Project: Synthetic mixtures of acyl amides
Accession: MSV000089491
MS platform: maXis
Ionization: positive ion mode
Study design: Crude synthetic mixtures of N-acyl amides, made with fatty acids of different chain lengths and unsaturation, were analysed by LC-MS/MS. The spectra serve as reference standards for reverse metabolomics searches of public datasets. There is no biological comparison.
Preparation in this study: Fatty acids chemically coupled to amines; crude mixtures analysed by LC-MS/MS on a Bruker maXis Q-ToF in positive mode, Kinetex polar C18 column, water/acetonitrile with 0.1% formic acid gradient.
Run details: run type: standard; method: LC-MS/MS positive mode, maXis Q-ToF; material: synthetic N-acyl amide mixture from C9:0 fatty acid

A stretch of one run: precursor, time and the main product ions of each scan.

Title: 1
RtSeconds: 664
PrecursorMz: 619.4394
moz: [123.0412, 195.1002, 197.0786, 261.0716, 297.1342, 540.0109, 616.5413, 617.4247, 617.4811, 619.4384]
ab: [34, 17, 19, 17, 16, 25, 30, 37, 18, 999]

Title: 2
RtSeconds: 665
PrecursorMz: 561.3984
moz: [123.0405, 137.0575, 195.1001, 197.0804, 237.1119, 558.4915, 559.3250, 559.3873, 559.4454, 561.3967]
ab: [40, 27, 23, 24, 18, 24, 34, 34, 31, 999]

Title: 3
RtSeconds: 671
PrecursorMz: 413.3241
moz: [123.0430, 163.0720, 179.0669, 181.0826, 195.0986, 209.0801, 223.0962, 253.1375, 255.1236, 413.3244]
ab: [71, 34, 47, 35, 34, 51, 64, 34, 36, 999]

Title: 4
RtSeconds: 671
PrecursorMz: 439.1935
moz: [123.0426, 137.0564, 179.0683, 181.0855, 195.1004, 209.0803, 251.0965, 251.1270, 267.1196, 437.2073]
ab: [999, 685, 579, 885, 497, 706, 479, 648, 516, 648]

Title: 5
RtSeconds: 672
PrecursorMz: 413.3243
moz: [90.9778, 123.0418, 183.0649, 197.0807, 209.0792, 217.1020, 223.0915, 411.1983, 411.2363, 413.3240]
ab: [24, 107, 23, 41, 68, 34, 27, 21, 33, 999]

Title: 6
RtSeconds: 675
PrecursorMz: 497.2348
moz: [123.0420, 137.0574, 179.0670, 181.0828, 209.0776, 237.1131, 251.1265, 253.1058, 295.1521, 495.2592]
ab: [999, 497, 523, 787, 686, 693, 577, 504, 812, 565]

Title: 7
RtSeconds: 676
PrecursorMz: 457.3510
moz: [121.0625, 123.0398, 125.0210, 137.0587, 237.1096, 255.1220, 267.1202, 325.1678, 455.3383, 457.3502]
ab: [20, 64, 21, 52, 23, 24, 17, 19, 24, 999]

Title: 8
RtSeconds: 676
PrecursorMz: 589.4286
moz: [123.0421, 137.0569, 181.0838, 197.0790, 209.0792, 255.1186, 329.1601, 587.4437, 587.5464, 589.4285]
ab: [55, 32, 28, 41, 26, 27, 33, 36, 128, 999]

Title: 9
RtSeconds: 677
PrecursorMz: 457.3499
moz: [123.0424, 137.0562, 181.0798, 193.0819, 209.0775, 237.1102, 255.1186, 267.1195, 455.2371, 457.3499]
ab: [51, 25, 20, 38, 28, 31, 28, 23, 18, 999]

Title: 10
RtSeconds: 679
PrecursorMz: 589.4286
moz: [123.0412, 137.0557, 193.0824, 197.0766, 209.0794, 281.1401, 587.4565, 587.5000, 587.5483, 589.4277]
ab: [42, 30, 25, 28, 39, 24, 36, 49, 159, 999]

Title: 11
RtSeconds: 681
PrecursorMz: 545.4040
moz: [123.0420, 137.0567, 193.0861, 197.0867, 237.1083, 267.1236, 361.1738, 543.3755, 543.4410, 545.4047]
ab: [32, 26, 15, 22, 20, 19, 16, 22, 25, 999]

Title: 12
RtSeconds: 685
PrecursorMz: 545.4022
moz: [123.0400, 137.0553, 179.0699, 193.0880, 195.1010, 197.0784, 237.1119, 267.1209, 543.4357, 545.4006]
ab: [38, 26, 19, 20, 19, 22, 16, 17, 25, 999]

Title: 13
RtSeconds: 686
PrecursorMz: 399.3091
moz: [123.0408, 137.0601, 197.0777, 209.0778, 223.0952, 237.1068, 255.1189, 267.1214, 397.2025, 399.3092]
ab: [40, 27, 21, 44, 22, 40, 21, 23, 22, 999]

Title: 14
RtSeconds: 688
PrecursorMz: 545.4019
moz: [123.0422, 137.0573, 181.0838, 193.0852, 209.0798, 267.1222, 543.3206, 543.3745, 543.4320, 545.4019]
ab: [41, 30, 19, 17, 22, 23, 17, 23, 24, 999]

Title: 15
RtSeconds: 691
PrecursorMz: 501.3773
moz: [123.0421, 181.0858, 193.0853, 197.0795, 221.1173, 223.0926, 237.1122, 499.2499, 499.3595, 501.3770]
ab: [56, 26, 28, 25, 22, 20, 23, 21, 30, 999]

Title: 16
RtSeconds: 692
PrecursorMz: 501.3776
moz: [123.0414, 179.0668, 181.0837, 197.0781, 237.1140, 253.1033, 267.1224, 369.1839, 499.3644, 501.3778]
ab: [51, 17, 35, 16, 16, 18, 18, 17, 17, 999]

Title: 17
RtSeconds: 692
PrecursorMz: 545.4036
moz: [123.0416, 137.0577, 179.0697, 181.0863, 209.0777, 233.1179, 283.1194, 543.3181, 543.3963, 545.4047]
ab: [16, 16, 15, 33, 17, 17, 21, 16, 17, 999]

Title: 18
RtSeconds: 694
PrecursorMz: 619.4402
moz: [123.0416, 209.0785, 211.0926, 329.1589, 349.1609, 540.0083, 617.3780, 617.4206, 617.5250, 619.4397]
ab: [31, 16, 20, 20, 21, 18, 18, 36, 17, 999]

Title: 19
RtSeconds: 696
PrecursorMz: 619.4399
moz: [123.0431, 179.1060, 193.0832, 253.1062, 323.1513, 329.1582, 341.1570, 381.1481, 617.4313, 619.4395]
ab: [20, 21, 14, 13, 20, 19, 13, 15, 38, 999]

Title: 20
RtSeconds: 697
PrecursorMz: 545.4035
moz: [123.0414, 137.0585, 179.1054, 181.0845, 197.0791, 209.0750, 237.1133, 543.3860, 543.4426, 545.4033]
ab: [37, 16, 22, 43, 26, 21, 18, 17, 30, 999]

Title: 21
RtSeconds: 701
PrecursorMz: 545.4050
moz: [123.0422, 181.0845, 197.0769, 209.0805, 211.0963, 265.1082, 543.3900, 543.4374, 543.5137, 545.4049]
ab: [41, 19, 24, 28, 20, 15, 26, 16, 23, 999]

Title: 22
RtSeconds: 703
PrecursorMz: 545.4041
moz: [123.0429, 137.0597, 181.0838, 195.1001, 209.0791, 267.1237, 543.3875, 543.4432, 543.5101, 545.4038]
ab: [31, 27, 26, 21, 34, 20, 18, 26, 27, 999]

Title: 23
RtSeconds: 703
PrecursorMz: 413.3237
moz: [123.0423, 137.0588, 179.1010, 181.0843, 209.0811, 211.0916, 225.0739, 411.1984, 411.2321, 413.3236]
ab: [87, 38, 26, 32, 105, 27, 27, 32, 27, 999]

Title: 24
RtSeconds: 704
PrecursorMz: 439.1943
moz: [123.0418, 163.0738, 181.0845, 193.0818, 197.0773, 209.0775, 223.0938, 237.1060, 251.1258, 437.2335]
ab: [999, 503, 563, 644, 591, 698, 535, 387, 480, 583]

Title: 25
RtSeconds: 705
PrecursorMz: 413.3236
moz: [123.0407, 181.0844, 193.0841, 209.0793, 223.0946, 224.0945, 225.0728, 267.1175, 283.1165, 413.3223]
ab: [40, 33, 28, 45, 68, 25, 30, 33, 35, 999]

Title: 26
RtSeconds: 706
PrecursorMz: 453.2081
moz: [123.0415, 137.0594, 181.0847, 193.0856, 195.0980, 209.0799, 235.1288, 253.1049, 265.1050, 451.2679]
ab: [618, 365, 263, 281, 270, 999, 274, 279, 277, 331]

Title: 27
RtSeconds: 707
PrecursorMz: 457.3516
moz: [123.0424, 137.0568, 181.0832, 183.0613, 193.0838, 209.0794, 223.0899, 253.1062, 325.1626, 457.3505]
ab: [53, 31, 38, 25, 21, 41, 21, 23, 32, 999]

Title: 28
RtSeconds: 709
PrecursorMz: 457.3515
moz: [123.0424, 137.0594, 181.0847, 193.0849, 197.0822, 209.0795, 223.0941, 251.1241, 455.2261, 457.3513]
ab: [62, 29, 31, 28, 26, 32, 29, 31, 30, 999]

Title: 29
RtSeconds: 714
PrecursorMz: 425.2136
moz: [121.0621, 123.0420, 181.0831, 193.0833, 195.0971, 209.0779, 223.0951, 237.1097, 295.1523, 425.2102]
ab: [508, 382, 356, 491, 397, 429, 395, 999, 982, 452]

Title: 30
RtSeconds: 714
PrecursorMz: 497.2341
moz: [121.0627, 123.0417, 137.0574, 181.0828, 193.0848, 195.0975, 197.0797, 209.0765, 237.1076, 253.1031]
ab: [421, 999, 391, 812, 604, 347, 349, 506, 918, 326]

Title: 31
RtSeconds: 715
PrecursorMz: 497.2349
moz: [123.0414, 163.0730, 177.0898, 181.0860, 193.0831, 197.0777, 237.1124, 267.1201, 295.1537, 307.1534]
ab: [999, 420, 396, 708, 528, 485, 680, 473, 413, 467]

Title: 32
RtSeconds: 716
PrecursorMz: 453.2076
moz: [123.0413, 137.0560, 177.0880, 179.0681, 181.0839, 207.0999, 209.0791, 223.0941, 451.2053, 451.2577]
ab: [999, 640, 484, 512, 407, 454, 909, 798, 490, 490]

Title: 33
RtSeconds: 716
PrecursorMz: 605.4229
moz: [123.0419, 191.0708, 209.0792, 209.1168, 265.1084, 341.1614, 603.3007, 603.3792, 603.4122, 605.4213]
ab: [65, 24, 41, 24, 23, 25, 29, 40, 45, 999]

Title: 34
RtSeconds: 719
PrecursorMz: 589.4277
moz: [123.0412, 137.0579, 181.0840, 193.0819, 195.1015, 197.0775, 237.1095, 587.4195, 587.4982, 589.4276]
ab: [40, 23, 40, 23, 22, 30, 30, 28, 30, 999]

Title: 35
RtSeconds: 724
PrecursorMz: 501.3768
moz: [123.0418, 137.0576, 181.0861, 193.0848, 197.0790, 223.0963, 237.1125, 255.1183, 311.1475, 501.3770]
ab: [49, 16, 30, 17, 25, 20, 35, 35, 17, 999]

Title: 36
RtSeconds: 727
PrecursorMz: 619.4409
moz: [123.0421, 179.0684, 181.0843, 197.0781, 209.0813, 221.1167, 255.1183, 617.4016, 617.4380, 619.4391]
ab: [36, 18, 16, 23, 15, 20, 16, 23, 21, 999]

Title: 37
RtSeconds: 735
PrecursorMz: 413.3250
moz: [121.0624, 123.0423, 179.0694, 181.0829, 195.1023, 223.0947, 255.1220, 277.1036, 411.1989, 413.3255]
ab: [32, 93, 41, 39, 32, 64, 40, 38, 30, 999]
